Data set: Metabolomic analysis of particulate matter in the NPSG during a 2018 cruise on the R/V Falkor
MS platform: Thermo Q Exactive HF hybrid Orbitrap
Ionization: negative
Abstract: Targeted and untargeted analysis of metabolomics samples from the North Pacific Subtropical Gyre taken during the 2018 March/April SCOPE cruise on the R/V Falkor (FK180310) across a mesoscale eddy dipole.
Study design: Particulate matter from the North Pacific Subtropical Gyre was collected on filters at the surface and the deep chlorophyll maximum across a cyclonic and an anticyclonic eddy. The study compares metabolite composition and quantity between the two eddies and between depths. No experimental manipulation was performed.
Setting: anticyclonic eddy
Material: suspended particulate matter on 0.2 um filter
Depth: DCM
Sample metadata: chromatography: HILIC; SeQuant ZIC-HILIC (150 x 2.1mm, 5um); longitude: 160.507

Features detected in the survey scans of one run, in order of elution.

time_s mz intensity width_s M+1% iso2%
413 349.187 1.2e5 7 - -
414 151.025 1.0e5 13 - -
414 96.008 9.7e4 7 - -
415 114.935 4.9e5 90 - -
415 61.009 1.9e5 33 - -
415 60.979 1.9e5 17 - -
415 60.974 1.9e5 37 - -
415 247.082 1.2e5 19 - -
415 345.156 1.1e5 18 - -
415 301.166 1.1e5 17 - -
415 213.073 1.0e5 12 - -
415 169.086 1.0e5 17 - -
415 151.039 9.7e4 9 - -
416 140.965 3.6e5 83 - -
416 157.015 1.3e5 18 - -
416 113.034 9.1e4 13 - -
417 219.087 4.9e5 60 - -
417 187.061 2.5e5 45 - -
417 168.004 2.0e5 128 - -
417 117.055 1.2e5 18 - -
418 136.051 3.3e5 21 - -
418 131.035 2.8e5 12 - -
418 122.035 2.6e5 16 - -
418 121.040 2.2e5 5 - -
418 162.067 2.1e5 28 - -
418 146.071 1.7e5 13 - -
418 249.098 1.6e5 36 - -
418 111.019 1.3e5 12 - -
418 134.071 1.1e5 9 - -
418 96.969 1.2e5 8 - -
419 233.103 3.1e5 105 - -
419 175.061 2.6e5 63 - -
419 107.024 2.4e5 21 - -
419 235.082 1.8e5 28 - -
419 103.039 1.4e5 16 - -
419 144.056 1.1e5 7 - -
419 277.166 1.0e5 6 - -
419 127.075 8.6e4 13 - -
419 301.129 7.9e4 5 - -
420 60.974 1.5e5 7 - -
420 373.187 1.0e5 13 - -
421 74.024 1.3e5 15 - -
422 246.930 2.5e5 32 - -
422 124.121 2.2e5 16 - -
422 61.009 2.0e5 17 - -
422 116.071 1.2e5 12 - -
423 161.045 3.6e5 65 - -
423 96.056 1.9e5 27 - -
423 108.019 1.6e5 17 - -
423 299.150 1.2e5 7 - -
423 156.942 1.1e5 21 - -
424 167.070 1.0e5 8 - -
424 215.129 8.0e4 6 - -
425 241.108 1.1e5 12 - -
425 352.894 8.6e4 8 - -
426 66.009 1.8e5 16 - -
426 97.040 1.1e5 15 - -
426 199.097 1.0e5 17 - -
427 129.055 4.0e5 40 - -
427 301.166 1.3e5 4 - -
428 124.998 1.1e5 6 - -
428 111.044 9.0e4 10 - -
429 61.027 3.0e5 23 - -
429 336.328 1.2e5 10 - -
430 180.957 2.5e5 55 - -
430 155.001 2.1e5 12 - -
430 227.326 1.7e5 11 - -
431 245.139 8.6e4 11 - -
432 60.957 2.7e5 28 - -
432 173.082 2.3e5 40 - -
435 83.049 1.6e5 8 - -
436 61.017 4.8e5 17 - -
436 249.098 1.2e5 9 - -
437 60.870 5.6e5 6 - -
438 68.013 4.4e5 36 - -
438 227.329 2.1e5 10 - -
438 125.035 1.7e5 18 - -
438 137.035 1.3e5 11 - -
440 330.862 2.4e5 49 - -
440 332.860 2.3e5 48 - -
440 156.942 1.2e5 10 - -
440 247.082 1.1e5 9 - -
440 60.947 3.3e5 60 - -
440 61.036 2.1e5 58 - -
440 118.910 9.0e4 5 - -
441 392.820 4.9e5 30 - -
441 390.822 4.0e5 29 - -
441 394.818 2.2e5 20 - -
441 113.060 1.6e5 12 - -
442 169.849 3.8e5 39 - -
442 247.119 9.8e4 8 - -
443 222.765 5.6e5 43 - -
444 299.685 4.3e5 39 - -
444 374.869 1.7e5 6 - -
444 335.172 1.5e5 18 - -
445 265.737 4.7e5 22 - -
445 306.678 1.9e5 32 - -
446 180.841 2.9e5 36 - -
446 220.767 2.8e5 45 - -
446 490.548 1.4e5 28 - -
446 80.929 1.2e5 16 - -
447 82.040 4.9e5 12 - -
447 271.119 1.3e5 12 - -
448 224.763 4.6e5 38 - -
448 178.844 2.6e5 36 - -
448 171.847 1.2e5 14 - -
449 61.027 3.0e5 21 - -
449 261.742 2.3e5 23 - -
449 267.736 1.7e5 22 - -
449 120.908 9.3e4 6 - -
449 121.099 8.7e4 5 - -
450 148.051 4.1e5 7 - -
451 134.035 5.2e5 8 - -
451 157.051 5.1e5 4 - -
451 133.051 4.8e5 6 - -
451 123.055 4.7e5 4 - -
451 171.067 4.6e5 4 - -
451 159.066 4.5e5 35 - -
451 163.062 4.4e5 8 - -
451 150.066 4.0e5 11 - -
451 186.078 3.9e5 10 - -
451 107.024 2.9e5 27 - -
451 146.071 2.9e5 6 - -
451 162.066 2.8e5 32 - -
451 147.067 2.7e5 11 - -
451 95.024 2.4e5 39 - -
451 286.731 2.4e5 36 - -
451 93.008 1.9e5 21 - -
451 99.019 1.7e5 23 - -
451 101.023 1.2e5 6 - -
452 263.740 5.3e5 20 - -
452 73.028 3.6e5 61 - -
452 61.036 2.7e5 15 - -
452 284.733 2.4e5 33 - -
452 268.732 2.1e5 25 - -
453 167.851 2.9e5 33 - -
453 227.325 2.2e5 15 - -
453 388.640 1.9e5 28 - -
453 132.983 8.9e4 10 - -
454 65.013 5.1e5 6 - -
454 110.035 3.3e5 23 - -
454 98.024 2.0e5 11 - -
454 60.974 1.7e5 48 - -
454 121.028 1.7e5 92 - -
454 376.867 1.3e5 19 - -
454 226.761 1.1e5 9 - -
454 125.035 1.0e5 8 - -
455 60.869 6.1e5 5 - -
455 358.856 2.3e5 7 - -
455 304.681 2.2e5 40 - -
455 165.019 1.2e5 6 - -
455 80.902 1.1e5 17 - -
456 96.911 3.3e5 18 - -
456 94.913 3.2e5 20 - -
456 75.993 2.5e5 27 - -
456 347.172 1.5e5 18 - -
456 128.034 1.1e5 6 - -
456 257.103 9.9e4 17 - -
457 390.638 1.3e5 8 - -
457 64.000 1.2e5 8 - -
457 304.729 1.2e5 5 - -
457 386.641 1.1e5 8 - -
458 227.329 2.3e5 24 - -
459 307.678 2.0e5 35 - -
460 275.114 1.4e5 14 - -
460 113.060 1.2e5 6 - -
460 171.138 1.1e5 40 - -
461 65.997 2.7e5 16 - -
461 75.008 2.1e5 60 - -
461 227.325 1.9e5 20 - -
461 241.108 1.2e5 10 - -
463 138.066 2.1e5 29 - -
463 307.140 9.8e4 5 - -
463 111.055 2.4e5 36 - -
463 221.896 9.7e4 5 - -
464 164.046 1.4e5 6 - -
464 137.035 1.2e5 6 - -
465 182.964 1.2e5 11 - -
465 358.856 1.1e5 5 - -
466 90.970 5.3e5 73 - -
466 114.019 1.2e5 11 - -
466 101.034 1.2e5 14 - -
468 146.071 2.2e5 22 - -
468 255.736 1.4e5 12 - -
469 61.010 1.9e5 27 - -
469 249.098 1.1e5 4 - -
469 255.882 8.8e4 10 - -
470 76.990 2.7e5 20 - -
470 180.812 2.3e5 17 - -
470 123.901 1.8e5 16 - -
470 261.730 1.6e5 12 - -
470 253.093 1.3e5 7 - -
471 113.060 1.2e5 10 - -
471 218.896 1.1e5 14 - -
471 275.114 1.0e5 11 - -
471 303.145 9.3e4 14 - -
472 271.119 1.1e5 15 - -
472 117.055 9.0e4 13 - -
473 131.035 4.8e5 5 - -
473 157.051 3.6e5 7 - -
473 60.957 2.4e5 17 - -
473 60.978 1.5e5 9 - -
473 119.034 1.4e5 87 - -
474 145.051 5.5e5 17 - -
474 132.867 4.3e5 5 - -
474 259.732 4.1e5 13 - -
474 133.051 3.3e5 6 - -
474 158.844 2.3e5 51 - -
474 122.035 2.2e5 36 - -
474 60.974 1.5e5 16 - -
474 215.781 1.5e5 17 - -
474 217.072 9.3e4 17 - -
474 261.742 8.2e4 10 - -
475 178.815 4.7e5 20 - -
475 257.734 4.0e5 13 - -
475 160.842 3.8e5 56 - -
475 92.024 3.2e5 6 - -
475 211.786 1.5e5 11 - -
475 129.091 1.2e5 22 - -
475 317.161 1.2e5 5 - -
475 165.019 1.1e5 7 - -
475 213.784 2.3e5 17 - -
475 155.071 1.2e5 34 - -
475 229.108 1.0e5 28 - -
476 83.049 1.2e5 9 - -
476 249.098 1.0e5 9 - -
476 203.056 7.2e4 6 - -
477 201.113 2.4e5 48 - -
477 162.840 2.0e5 21 - -
477 185.154 1.2e5 23 - -
477 160.051 8.8e4 9 - -
478 176.817 3.0e5 22 - -
478 201.858 1.5e5 14 - -
478 103.039 1.3e5 42 - -
478 136.076 1.1e5 22 - -
479 134.894 2.9e5 31 - -
479 60.016 1.2e5 22 - -
479 321.156 1.0e5 32 - -
479 255.882 8.5e4 11 - -
479 154.875 8.2e4 6 - -
480 163.062 2.8e5 6 - -
480 101.023 1.3e5 17 - -
480 182.964 8.9e4 17 - -
480 156.873 8.5e4 20 - -
481 222.784 4.8e5 16 - -
481 199.860 1.2e5 15 - -
482 356.858 1.8e5 21 - -
482 61.003 1.6e5 7 - -
482 162.066 1.5e5 13 - -
482 149.046 1.3e5 12 - -
482 60.975 1.3e5 7 - -
482 134.071 7.8e4 8 - -
484 177.869 1.0e5 25 - -
484 119.024 7.7e4 6 - -
485 376.866 3.6e5 17 - -
485 61.036 1.5e5 25 - -
485 357.859 1.3e5 15 - -
485 227.128 6.1e4 15 - -
486 178.833 4.2e5 17 - -
486 114.019 1.2e5 28 - -
486 165.018 8.9e4 7 - -
486 116.024 7.9e4 12 - -
486 167.836 2.9e5 35 - -
486 124.051 2.1e5 28 - -
486 257.103 9.3e4 23 - -
486 96.056 8.8e4 8 - -
486 113.060 6.9e4 18 - -
486 111.044 6.5e4 7 - -
487 374.869 3.7e5 16 40 -
487 157.907 3.6e5 51 - -
487 169.833 3.1e5 31 - -
487 358.856 2.5e5 18 - -
487 303.145 9.3e4 31 - -
487 243.087 6.3e4 7 - -
488 135.970 2.4e5 31 - -
488 171.102 1.2e5 25 - -
488 256.236 9.2e4 16 - -
488 193.071 9.0e4 12 - -
488 298.889 7.9e4 13 - -
488 194.836 5.1e4 7 - -
489 60.957 1.9e5 23 - -
489 61.009 1.1e5 18 - -
490 60.983 6.1e5 17 - -
490 92.024 4.4e5 5 - -
490 65.997 3.1e5 20 - -
490 125.035 1.8e5 19 - -
490 229.048 6.6e4 5 - -
491 155.910 4.7e5 50 - -
491 60.870 3.9e5 11 - -
491 60.974 1.2e5 15 - -
491 317.161 9.6e4 25 - -
491 276.748 4.7e4 6 - -
492 288.909 1.8e5 13 - -
492 209.934 1.1e5 17 - -
492 136.891 1.1e5 39 - -
492 230.904 8.2e4 10 - -
492 240.783 6.4e4 18 - -
494 196.025 8.9e4 26 - -
494 259.921 7.8e4 5 - -
494 249.098 7.7e4 6 - -
495 108.936 1.1e5 32 - -
495 319.140 1.0e5 7 - -
495 235.119 9.1e4 25 - -
495 284.268 8.7e4 11 - -
495 171.138 8.3e4 6 - -
495 345.156 7.4e4 28 - -
495 152.046 6.5e4 12 - -
496 61.017 3.0e5 7 - -
496 336.899 1.7e5 24 - -
496 197.808 7.3e4 7 - -
496 212.948 5.2e4 8 - -
496 154.880 4.6e4 6 - -
497 91.029 3.7e5 11 - -
497 120.056 2.7e5 10 - -
497 94.956 2.1e5 50 - -
497 171.831 2.0e5 20 - -
497 186.078 1.6e5 10 - -
497 98.024 1.4e5 12 - -
497 111.019 8.8e4 12 - -
497 137.035 6.6e4 18 - -
497 168.004 6.4e4 6 - -
497 312.751 5.9e4 9 - -
497 127.050 5.5e4 18 - -
497 155.070 7.2e4 23 - -
497 157.015 7.0e4 6 - -
497 191.092 5.2e4 12 - -
498 258.921 4.0e5 36 - -
498 329.923 2.0e5 28 - -
498 196.833 7.7e4 28 - -
498 154.947 7.5e4 13 - -
498 138.859 7.0e4 9 - -
499 314.906 3.4e5 28 - -
499 257.925 1.2e5 29 - -
499 191.056 1.1e5 64 - -
499 315.905 7.7e4 8 - -
499 216.089 6.8e4 6 - -
499 111.044 5.6e4 9 - -
499 214.080 5.6e4 11 - -
499 157.086 5.5e4 20 - -
500 60.983 5.0e5 14 - -
500 130.040 3.3e5 8 - -
500 131.035 3.2e5 4 - -
500 118.040 2.8e5 8 - -
500 155.001 2.5e5 41 - -
500 134.035 2.4e5 11 - -
500 313.909 1.7e5 36 - -
500 93.008 1.5e5 11 - -
500 172.062 1.2e5 9 - -
500 90.009 1.1e5 10 - -
500 225.089 9.2e4 12 - -
500 259.921 8.8e4 21 - -
500 116.024 8.6e4 12 - -
500 380.906 8.0e4 18 - -
500 202.073 7.8e4 17 - -
500 156.911 7.6e4 35 - -
500 160.051 6.3e4 14 - -
501 232.925 2.2e5 38 - -
501 311.912 2.0e5 23 - -
501 307.140 1.3e5 43 - -
501 347.172 8.2e4 24 - -
501 188.879 7.3e4 29 - -
501 130.956 5.5e4 63 - -
501 331.140 4.6e4 7 - -
502 305.125 7.1e4 10 - -
502 117.055 7.0e4 18 - -
502 170.913 5.9e4 30 - -
502 101.034 5.4e4 7 - -
503 332.916 3.6e5 31 - -
503 61.017 1.4e5 11 - -
503 137.940 7.4e4 30 - -
503 149.046 6.9e4 12 - -
504 92.959 5.1e5 30 14 -
504 331.919 1.8e5 34 - -
504 199.097 6.1e4 22 - -
504 171.138 5.8e4 25 - -
504 260.918 5.7e4 8 - -
504 314.749 4.8e4 12 - -
504 227.092 4.7e4 11 - -
504 275.150 4.6e4 6 - -
505 276.932 1.4e5 38 - -
505 275.114 1.1e5 45 - -
505 271.119 6.9e4 20 - -
505 251.945 6.6e4 29 - -
505 221.066 5.5e4 26 - -
506 234.931 1.1e5 30 - -
506 249.098 5.8e4 17 - -
506 253.942 4.6e4 16 - -
507 61.000 4.2e5 22 - -
507 61.017 2.5e5 7 - -
507 113.060 6.9e4 12 - -
507 185.154 6.6e4 14 - -
508 172.957 1.2e5 35 - -
508 236.928 5.5e4 19 - -
508 301.129 4.1e4 6 - -
509 168.916 9.5e4 18 - -
509 203.056 7.0e4 42 - -
509 186.882 6.1e4 5 - -
510 124.998 4.1e4 14 - -
510 252.942 2.2e5 39 - -
510 187.097 2.0e5 37 - -
